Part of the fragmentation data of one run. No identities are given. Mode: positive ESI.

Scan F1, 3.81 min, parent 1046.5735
729.3978=100;
1046.5737=87;
535.2917=47;
632.3453=41;
730.4007=40;
438.2390=20;
536.2945=14;
633.3492=13;
876.4663=13;
609.3433=10;
512.2906=10;
731.4040=9;
877.4681=7;
931.5087=6;
415.2378=6;
341.1850=5;
439.2422=5;
614.3351=5;
610.3472=4;
706.3970=4;
932.5154=4;
226.1208=4

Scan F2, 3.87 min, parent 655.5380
136.0773=100;
110.0721=21;
133.0620=17;
275.1274=15;
248.0898=14;
376.1886=12;
258.1014=9;
137.0810=9;
231.0634=8;
466.2220=8;
473.2438=7;
249.1613=7;
251.1039=7;
588.2847=7;
195.1162=6;
202.0850=6;
91.0548=6;
326.6768=6;
119.0502=6;
87.0569=6;
279.1016=6;
588.7847=6

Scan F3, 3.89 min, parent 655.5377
136.0769=100;
110.0727=23;
133.0618=16;
275.1273=14;
248.0899=11;
119.0492=10;
588.2803=9;
137.0814=9;
231.0631=9;
376.1879=8;
258.0990=8;
466.2191=8;
279.1355=7;
279.1003=6;
247.1328=6;
588.7844=6;
473.2409=6;
86.0974=5;
314.1349=5;
514.7482=5;
326.6797=5;
155.0828=5

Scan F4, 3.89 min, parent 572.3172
136.0774=100;
415.2346=64;
305.1772=63;
155.0816=55;
512.2909=53;
70.0678=50;
226.1197=49;
116.0731=45;
86.0978=37;
120.0826=34;
184.1697=31;
195.1130=30;
126.0556=29;
438.2341=28;
110.0727=28;
353.7028=28;
268.1660=26;
337.2263=24;
323.1735=23;
240.1726=22;
341.1840=22;
235.1205=21

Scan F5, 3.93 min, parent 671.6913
263.1408=100;
323.1729=23;
664.8690=21;
573.7946=19;
264.1443=19;
665.3718=16;
70.0661=15;
212.1406=14;
574.2969=14;
226.1206=14;
295.1783=8;
136.0764=8;
665.8702=8;
252.1362=7;
585.3059=7;
166.0874=6;
195.1151=6;
574.7985=6;
496.7575=5;
126.0567=5;
324.1761=5;
115.0880=5

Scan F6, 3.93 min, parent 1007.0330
1007.0324=100;
585.3077=8;
263.1420=4;
323.1722=3;
586.3078=2;
226.1207=2;
155.0818=2;
268.1441=1;
875.9583=1;
875.4635=1;
714.3828=1;
244.1323=1;
933.0034=1;
878.4283=1;
664.8646=1;
861.9642=1;
700.3855=1;
183.1508=1;
355.1646=1;
578.3204=1;
195.1111=1;
394.2136=1

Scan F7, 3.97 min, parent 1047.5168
244.1306=100;
389.1844=21;
226.1202=15;
147.0771=14;
355.1622=13;
245.1337=10;
614.2958=9;
632.3057=7;
227.1047=7;
233.1304=7;
354.1800=6;
680.3300=6;
279.1353=6;
211.1461=5;
728.3621=5;
70.0658=5;
390.1882=5;
615.2927=5;
778.3843=5;
857.4203=4;
486.2377=4;
101.0715=4

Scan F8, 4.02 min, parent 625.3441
622.0297=100;
623.0309=25;
540.0073=14;
120.0823=5;
558.0162=5;
477.9922=5;
386.7275=4;
438.2387=4;
195.1155=3;
415.9741=3

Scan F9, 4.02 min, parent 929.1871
155.0823=100;
501.2752=96;
779.4160=87;
211.1452=74;
779.0807=71;
226.1197=69;
455.1781=65;
127.0874=64;
779.7513=62;
70.0660=59;
240.0994=57;
101.0715=51;
785.8122=50;
310.2158=50;
699.2475=49;
183.1505=48;
437.2445=48;
186.0884=45;
747.3939=45;
766.4030=44;
84.0451=44;
613.8310=43

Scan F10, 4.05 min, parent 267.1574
267.1569=100;
131.0019=17;
177.0094=13;
149.0150=9;
110.0682=9;
156.0776=9;
98.9782=6;
170.0566=6;
112.9922=6;
154.0623=5

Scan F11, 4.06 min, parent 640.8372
333.0635=100;
263.1396=75;
323.1730=15;
533.3105=12;
264.1434=10;
334.0673=10;
585.3037=9;
505.3158=9;
136.0768=8;
70.0658=8;
212.1404=7;
462.2711=7;
233.1296=6;
252.1339=6;
226.1197=6;
436.2572=5;
166.0877=4;
534.3114=4;
261.1230=4;
434.2756=4;
337.2245=4;
365.2238=3

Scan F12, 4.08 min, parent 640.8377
263.1398=100;
533.3095=22;
323.1711=21;
264.1419=14;
136.0759=12;
212.1400=12;
585.3017=10;
226.1196=10;
70.0659=10;
505.3139=9;
252.1333=9;
233.1278=8;
462.2725=8;
166.0855=7;
261.1237=6;
188.1068=6;
436.2542=6;
155.0818=5;
625.3345=5;
333.0620=5;
324.1751=5;
434.2740=5

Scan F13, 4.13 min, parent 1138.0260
244.1299=100;
389.1823=17;
245.1319=12;
147.0764=12;
355.1615=11;
226.1184=7;
614.2927=7;
632.3016=7;
227.1038=6;
278.1510=6;
261.1260=5;
857.4208=5;
233.1284=5;
101.0715=4;
354.1776=4;
615.2827=3;
198.1237=3;
136.0763=3;
858.4171=3

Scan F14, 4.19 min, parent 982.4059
248.0875=100;
136.0761=90;
411.1508=71;
473.2389=47;
667.3405=46;
133.0613=45;
861.4505=44;
279.0962=39;
376.1853=35;
862.4450=29;
231.0626=29;
570.2915=28;
249.1233=24;
580.2426=22;
277.1202=22;
524.2299=21;
597.3149=19;
245.1277=18;
217.1335=18;
474.2453=15;
596.8102=14;
277.1529=14

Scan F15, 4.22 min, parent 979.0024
473.2401=100;
861.4492=85;
667.3423=77;
136.0750=69;
376.1870=62;
570.2908=61;
248.0871=47;
862.4516=41;
668.3439=41;
411.1485=38;
596.8104=30;
474.2441=30;
597.3099=29;
571.2932=23;
863.4554=22;
279.0974=22;
548.2792=21;
195.1131=19;
133.0603=18;
279.1303=17;
245.1279=17;
167.1174=14

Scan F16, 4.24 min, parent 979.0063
473.2401=100;
861.4489=87;
376.1870=69;
667.3459=69;
596.8109=53;
248.0877=53;
570.2929=52;
136.0762=51;
668.3480=36;
411.1512=35;
474.2446=33;
862.4528=31;
279.1326=31;
133.0617=26;
195.1137=26;
279.0987=23;
548.2822=23;
863.4574=20;
597.3115=19;
571.2964=18;
394.2077=18;
231.0609=16

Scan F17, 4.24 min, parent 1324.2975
355.1617=100;
1074.4889=70;
389.1835=70;
778.3863=68;
226.1189=63;
778.8854=63;
1142.5671=58;
267.1344=57;
728.3611=52;
1142.0631=49;
1075.4878=43;
565.3007=42;
1143.0731=39;
136.0759=38;
680.3281=34;
955.9692=34;
227.1029=34;
517.2396=31;
265.1191=31;
729.3629=31;
614.2935=30;
779.3894=27

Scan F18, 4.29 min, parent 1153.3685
279.1375=100;
280.1407=15;
1080.0898=13;
1079.5875=11;
835.4418=10;
544.2820=9;
1080.5941=9;
885.9829=6;
983.0353=6;
818.1015=6;
885.4804=6;
982.5349=6;
934.5105=5;
641.3378=5;
875.4683=5;
662.3707=5;
983.5378=5;
875.9694=5;
195.1154=5;
818.4416=4;
850.4568=4;
662.8721=4

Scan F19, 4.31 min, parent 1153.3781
279.1393=100;
280.1422=16;
1080.0955=14;
1079.5934=11;
1080.6012=9;
544.2866=9;
835.4476=9;
983.0432=8;
662.3740=7;
70.0668=7;
1081.0961=7;
982.5377=7;
885.9890=6;
195.1166=6;
850.4600=6;
934.0123=5;
818.1055=5;
885.4835=5;
934.5143=5;
714.3922=5;
875.4803=5;
836.4508=5

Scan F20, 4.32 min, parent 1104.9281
473.2473=100;
376.1932=94;
570.3019=67;
861.4634=66;
667.3564=54;
862.4684=38;
474.2518=26;
279.1388=23;
668.3606=22;
571.3049=22;
377.1968=21;
818.1100=20;
817.7735=19;
850.4606=18;
818.4413=16;
714.3944=16;
1104.9263=15;
875.4769=13;
714.8933=13;
850.7911=12;
850.1236=12;
264.1756=12

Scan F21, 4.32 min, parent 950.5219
729.4037=100;
438.2428=94;
535.2968=85;
458.2472=73;
632.3497=71;
430.2536=70;
940.5274=68;
318.1519=63;
116.0730=60;
195.1157=59;
941.0274=56;
70.0675=49;
614.3430=49;
594.6644=47;
233.1317=45;
359.1789=45;
557.3145=44;
226.1246=43;
662.3734=43;
126.0580=42;
843.9776=42;
341.1894=41

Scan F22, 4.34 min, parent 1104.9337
376.1959=100;
473.2507=99;
667.3599=62;
570.3064=61;
861.4700=58;
862.4736=33;
474.2531=29;
279.1416=29;
668.3618=24;
377.1986=21;
818.1158=21;
571.3069=19;
850.4672=18;
195.1184=17;
714.3963=16;
817.7784=16;
818.4496=15;
1104.9342=14;
714.8970=14;
850.8019=13;
217.1423=13;
875.9860=13

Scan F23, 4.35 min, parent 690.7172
279.1396=100;
376.1955=96;
473.2495=81;
195.1182=76;
323.1792=65;
120.0836=64;
389.2270=52;
570.3066=43;
70.0677=42;
667.3601=38;
136.0791=35;
292.1736=33;
126.0591=33;
486.2812=32;
181.1201=32;
377.1999=27;
474.2519=27;
624.3290=22;
167.1217=21;
280.1455=21;
571.3127=20;
575.3126=19

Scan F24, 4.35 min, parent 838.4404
838.4401=100;
714.3984=33;
279.1391=29;
714.8981=26;
129.1047=20;
323.1808=20;
825.7759=20;
70.0678=19;
573.8057=19;
136.0789=16;
155.0876=15;
473.2487=13;
574.3127=12;
195.1192=12;
212.1450=12;
448.2401=12;
217.1383=11;
376.1935=11;
715.3952=11;
826.1090=10;
700.9055=10;
664.8737=10

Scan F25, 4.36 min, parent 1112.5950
1112.5970=100;
376.1965=42;
473.2499=41;
861.4712=40;
570.3029=32;
667.3630=30;
862.4752=18;
668.3651=17;
217.1426=15;
279.1401=12;
474.2530=12;
818.1186=11;
1105.2644=11;
571.3086=10;
1104.9325=10;
377.1993=10;
195.1182=9;
714.3987=9;
850.4656=8;
714.8920=7;
850.1309=7;
764.4117=7

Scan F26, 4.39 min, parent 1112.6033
861.4708=100;
473.2514=98;
1112.5994=67;
376.1976=67;
667.3600=67;
570.3073=48;
862.4724=46;
668.3647=32;
217.1431=32;
474.2540=19;
571.3073=18;
279.1399=17;
264.1780=16;
764.4149=16;
1024.5530=15;
129.1065=15;
863.4841=15;
661.3817=13;
195.1193=12;
155.0860=9;
323.1790=9;
70.0669=9

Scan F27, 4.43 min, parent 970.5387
729.4107=100;
875.9844=97;
875.4863=90;
279.1413=84;
876.4841=83;
535.3016=81;
438.2448=72;
941.0398=67;
195.1180=64;
714.3978=57;
302.1580=54;
632.3524=53;
940.5378=50;
941.5400=47;
126.0587=46;
662.3821=46;
323.1808=46;
614.3452=44;
714.8998=44;
730.4119=43;
120.0842=41;
70.0679=40

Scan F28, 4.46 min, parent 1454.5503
729.4120=100;
1454.5520=71;
730.4152=45;
535.3017=40;
632.3563=27;
438.2465=23;
614.3456=15;
731.4182=15;
536.3045=14;
633.3589=12;
876.4838=12;
1259.7001=8;
1259.3674=8;
1259.0350=7;
439.2502=7;
877.4893=7;
1166.8391=7;
1167.0328=7;
420.2352=6;
1167.2334=6;
341.1922=6;
615.3494=5

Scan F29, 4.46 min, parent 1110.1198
729.4117=100;
1095.5916=76;
535.3026=73;
438.2470=56;
1096.5933=46;
632.3610=42;
730.4126=36;
614.3450=29;
323.1804=24;
596.8264=23;
195.1182=22;
876.4814=22;
548.3001=22;
341.1902=22;
226.1246=22;
536.3069=18;
585.3182=17;
264.1782=17;
548.7990=16;
633.3599=16;
597.3275=16;
732.3819=15

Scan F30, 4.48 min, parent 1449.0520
729.4114=100;
535.3021=41;
730.4146=40;
632.3573=28;
438.2467=24;
614.3456=14;
536.3050=12;
876.4857=11;
731.4163=10;
633.3602=10;
1259.3671=8;
1259.0319=7;
1259.7006=6;
420.2359=6;
439.2501=6;
877.4875=6;
341.1920=5;
615.3481=5;
1444.8037=4;
517.2900=4;
226.1250=4;
1258.7008=4

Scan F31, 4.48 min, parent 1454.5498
729.4110=100;
1454.5510=68;
730.4152=46;
535.3020=37;
632.3563=28;
438.2468=26;
614.3459=15;
536.3042=15;
731.4154=13;
876.4843=11;
633.3583=11;
1259.3724=7;
615.3472=7;
439.2522=7;
1259.0316=7;
877.4882=6;
341.1924=6;
1259.7030=6;
420.2357=5;
1167.0328=5;
517.2894=5;
226.1249=4

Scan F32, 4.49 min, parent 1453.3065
729.4119=100;
730.4153=51;
535.3016=44;
632.3567=30;
438.2465=27;
536.3055=16;
731.4167=16;
614.3453=15;
633.3602=12;
876.4832=11;
439.2496=8;
1259.3689=8;
1259.6998=8;
615.3490=7;
341.1931=7;
877.4866=7;
420.2360=6;
1260.0366=5;
1259.0315=5;
226.1247=5;
517.2907=4;
732.4148=4

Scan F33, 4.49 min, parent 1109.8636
729.4101=100;
1095.5903=76;
535.3016=63;
632.3581=57;
438.2449=55;
1096.5978=46;
614.3464=46;
730.4133=40;
116.0745=30;
323.1816=26;
596.8238=25;
195.1180=24;
536.3054=23;
633.3550=22;
548.3017=21;
1097.5968=21;
597.3263=20;
341.1892=20;
876.4844=20;
702.3820=19;
226.1258=18;
732.3943=17

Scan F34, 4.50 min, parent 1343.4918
729.4104=100;
535.3015=45;
730.4166=42;
438.2473=39;
632.3562=31;
614.3461=20;
1016.0585=19;
1015.5629=18;
1306.7297=15;
536.3036=14;
226.1241=14;
731.4144=12;
876.4861=12;
633.3619=11;
1307.2302=11;
1016.5635=11;
1307.7302=10;
1079.6017=10;
439.2492=10;
355.1692=9;
1080.1042=9;
195.1194=9

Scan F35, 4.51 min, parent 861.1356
376.1962=100;
667.3625=93;
473.2520=90;
696.3878=88;
570.3083=50;
279.1418=49;
697.3915=46;
217.1411=44;
302.1566=41;
668.3719=35;
195.1184=32;
155.0844=31;
474.2549=24;
575.3135=22;
212.1088=22;
292.1738=22;
323.1802=22;
167.1218=21;
400.2193=21;
126.0589=19;
136.0786=19;
571.3090=17

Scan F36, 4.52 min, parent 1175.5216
729.4104=100;
535.3004=54;
438.2472=50;
730.4094=46;
632.3574=41;
614.3459=32;
633.3592=22;
876.4861=20;
195.1167=16;
731.4147=15;
420.2369=15;
341.1920=15;
323.1802=14;
226.1252=14;
1172.4283=13;
1024.5479=13;
1171.8263=13;
536.3047=13;
116.0740=13;
661.3831=12;
877.4799=12;
264.1778=12

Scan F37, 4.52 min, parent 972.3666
875.4833=100;
875.9860=99;
438.2462=82;
729.4094=82;
876.4865=69;
535.3016=66;
714.3972=60;
195.1181=49;
155.0856=48;
714.8973=48;
941.0406=45;
632.3578=43;
126.0587=42;
302.1588=41;
662.8816=40;
226.1249=40;
614.3469=39;
662.3773=39;
323.1802=38;
940.5369=38;
575.3126=38;
730.4155=37

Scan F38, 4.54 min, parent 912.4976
217.1423=100;
129.1056=58;
120.0848=42;
136.0796=37;
438.2457=35;
195.1189=35;
172.1184=32;
86.0998=30;
245.1391=30;
70.0670=30;
323.1797=29;
126.0577=26;
297.1991=23;
226.1247=22;
473.2546=22;
667.3594=21;
662.8828=21;
729.4077=21;
302.1570=20;
166.0909=20;
200.1453=19;
212.1101=19

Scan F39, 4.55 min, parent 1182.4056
729.4106=100;
535.3007=70;
730.4128=51;
1121.9456=49;
632.3539=48;
1121.6150=39;
438.2461=39;
1122.2852=36;
323.1793=32;
195.1183=27;
614.3469=27;
1122.6177=26;
1056.9119=25;
661.3824=25;
339.2115=25;
126.0588=25;
536.3066=24;
662.3798=22;
1024.5532=22;
876.4821=21;
1121.2745=20;
633.3563=19

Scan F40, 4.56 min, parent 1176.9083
729.4102=100;
535.3007=61;
438.2459=58;
730.4133=47;
632.3546=47;
614.3417=29;
536.3054=20;
633.3572=20;
439.2470=18;
323.1784=18;
341.1908=17;
339.2128=17;
1024.5538=17;
226.1249=16;
195.1178=16;
420.2330=16;
876.4797=15;
940.5350=14;
732.3983=14;
662.3803=14;
731.4122=13;
615.3460=13

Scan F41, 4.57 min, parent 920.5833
217.1420=100;
129.1057=90;
86.0987=44;
172.1190=42;
136.0788=28;
169.1013=24;
212.1094=24;
325.1960=22;
245.1386=20;
227.1091=19;
166.0898=19;
120.0840=18;
297.1992=17;
141.1067=16;
226.1246=16;
218.1456=15;
155.0851=15;
618.3314=15;
101.0739=15;
223.1144=15;
84.0829=15;
740.4104=14

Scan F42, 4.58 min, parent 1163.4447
729.4103=100;
438.2448=78;
535.3015=64;
632.3544=46;
730.4164=45;
614.3455=44;
323.1806=34;
341.1896=32;
876.4853=31;
557.3181=26;
116.0739=25;
536.3027=24;
633.3591=22;
732.3895=22;
875.9801=21;
155.0846=21;
439.2462=19;
226.1246=18;
517.2911=18;
126.0585=18;
415.2305=18;
120.0833=17

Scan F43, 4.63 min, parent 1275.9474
1121.9496=100;
696.3873=100;
1121.6149=93;
729.4091=90;
1122.2848=85;
438.2459=50;
1122.6155=48;
535.3015=47;
730.4122=43;
1121.2839=40;
697.3924=39;
1275.9331=38;
195.1181=36;
126.0585=36;
1024.5515=35;
1018.5617=35;
1057.2457=33;
632.3544=33;
1056.9126=31;
1057.5798=29;
261.1288=29;
1122.9518=29

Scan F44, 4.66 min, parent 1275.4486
729.4127=100;
1121.9502=92;
1122.2844=91;
696.3916=90;
1121.6156=77;
730.4167=61;
337.2547=53;
697.3909=44;
535.2985=42;
1122.6259=41;
1121.2815=39;
126.0586=38;
1057.2421=37;
1024.5511=37;
438.2466=36;
1275.4327=35;
1018.5593=35;
632.3596=33;
233.1342=32;
195.1204=31;
1056.9154=27;
261.1307=25

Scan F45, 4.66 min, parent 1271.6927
729.4120=100;
337.2550=80;
696.3873=75;
438.2469=55;
1121.9503=53;
730.4144=50;
535.3015=50;
1121.6166=45;
632.3569=40;
1024.5522=36;
1122.2875=32;
1018.5558=30;
697.3879=29;
614.3441=23;
195.1185=22;
126.0588=21;
633.3577=21;
1121.2810=20;
302.1601=20;
1056.9185=19;
536.2996=19;
1122.6272=19

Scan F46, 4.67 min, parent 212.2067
212.2066=100;
155.1473=30;
95.0886=13;
85.1038=7;
81.0729=4;
137.1360=4;
71.0880=4;
156.1515=2

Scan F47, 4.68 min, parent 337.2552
212.2066=100;
279.2479=80;
234.1889=30;
337.2549=21;
126.0560=19;
155.1472=13;
213.2107=13;
280.2512=9;
235.1930=4

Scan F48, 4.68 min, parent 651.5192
337.2551=100;
338.2585=20;
279.2484=16;
234.1895=16;
126.0562=7;
212.2067=5;
338.2030=5

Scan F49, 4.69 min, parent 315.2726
212.2066=100;
155.1473=16;
213.2099=11;
95.0884=3

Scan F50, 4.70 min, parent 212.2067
212.2064=100;
155.1473=37;
95.0891=11;
137.1378=8;
81.0737=7;
71.0873=6;
85.1050=6;
156.1472=2;
105.0353=1

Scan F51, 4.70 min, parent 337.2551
212.2064=100;
279.2482=73;
234.1903=41;
337.2542=23;
126.0563=19;
155.1486=14;
280.2523=14;
213.2102=12;
335.2669=7;
235.1915=4;
85.1042=4

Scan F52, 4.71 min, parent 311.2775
212.2069=100;
100.1149=26;
155.1476=20;
293.2661=15;
311.2771=11;
166.1632=10;
212.1712=4;
194.1586=4;
85.1034=3;
95.0882=3

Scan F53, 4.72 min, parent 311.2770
212.2065=100;
100.1154=25;
166.1637=16;
311.2780=16;
155.1487=14;
212.1709=9;
293.2655=8;
95.0872=6;
110.0744=5;
101.1195=4;
194.1578=4;
131.0028=3;
85.0299=3;
71.0883=3

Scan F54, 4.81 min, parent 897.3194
136.0791=100;
120.0845=66;
212.1100=18;
733.3902=14;
201.1292=13;
86.0985=13;
129.1051=12;
110.0742=11;
137.0828=10;
119.0526=10;
297.1986=8;
159.0958=8;
790.4382=8;
789.9271=7;
91.0572=7;
733.8950=7;
597.3345=7;
279.1058=6;
235.1194=6;
121.0869=6;
187.0761=6;
226.1244=6

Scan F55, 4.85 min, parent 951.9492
136.0794=100;
120.0841=50;
110.0743=18;
212.1094=17;
86.0988=14;
297.2003=14;
129.1059=13;
718.3540=10;
201.1288=10;
325.1956=10;
137.0818=9;
199.1848=9;
774.8945=8;
279.1078=8;
119.0522=8;
159.0885=7;
187.0766=6;
91.0567=6;
155.0850=6;
293.1207=6;
84.0824=6;
789.3657=6

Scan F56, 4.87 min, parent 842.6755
136.0790=100;
120.0836=65;
129.1054=18;
286.1460=15;
212.1075=14;
110.0729=13;
201.1285=13;
86.0993=13;
790.4334=10;
159.0973=10;
137.0836=10;
72.0828=9;
267.1555=8;
226.1216=8;
187.1066=8;
789.9343=8;
197.1339=8;
733.8972=8;
733.4048=7;
91.0571=7;
228.1415=7;
186.0931=7

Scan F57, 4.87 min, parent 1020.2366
136.0793=100;
120.0842=60;
86.0990=25;
212.1075=21;
297.2001=18;
201.1293=18;
199.1863=17;
129.1059=13;
159.0970=12;
110.0746=12;
543.2875=10;
718.3548=9;
775.4005=9;
129.0699=9;
187.1494=9;
286.1468=8;
325.1964=8;
279.1071=8;
187.0753=8;
612.7979=7;
240.1393=7;
184.1173=6

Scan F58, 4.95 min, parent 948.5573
136.0792=100;
120.0839=52;
86.0984=22;
110.0737=16;
212.1105=14;
129.1052=14;
250.1250=11;
187.1496=10;
325.2013=10;
199.1845=10;
297.1993=9;
91.0575=9;
137.0835=8;
121.0872=8;
789.3755=7;
155.0853=6;
185.0948=6;
718.3403=6;
102.0584=6;
774.8918=6;
119.0523=6;
215.1445=6

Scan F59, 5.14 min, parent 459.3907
356.3247=100;
357.3274=27;
338.3130=21;
320.3028=5;
358.3327=5;
339.3192=4;
253.2558=4

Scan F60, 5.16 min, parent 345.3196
240.2378=100;
241.2389=16;
110.0725=12;
95.0887=7;
146.1213=6;
212.9527=6;
137.0630=5

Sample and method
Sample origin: Homo sapiens
Instrument: maXis
Study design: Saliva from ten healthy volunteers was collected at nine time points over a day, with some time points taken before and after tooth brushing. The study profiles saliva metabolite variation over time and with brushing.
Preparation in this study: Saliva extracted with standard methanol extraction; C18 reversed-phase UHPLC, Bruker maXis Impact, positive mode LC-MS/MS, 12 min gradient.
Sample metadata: time: time point 9; material: saliva; extract: methanol; treatment: after tooth brushing
Dataset: SEED - Saliva Metabolomics
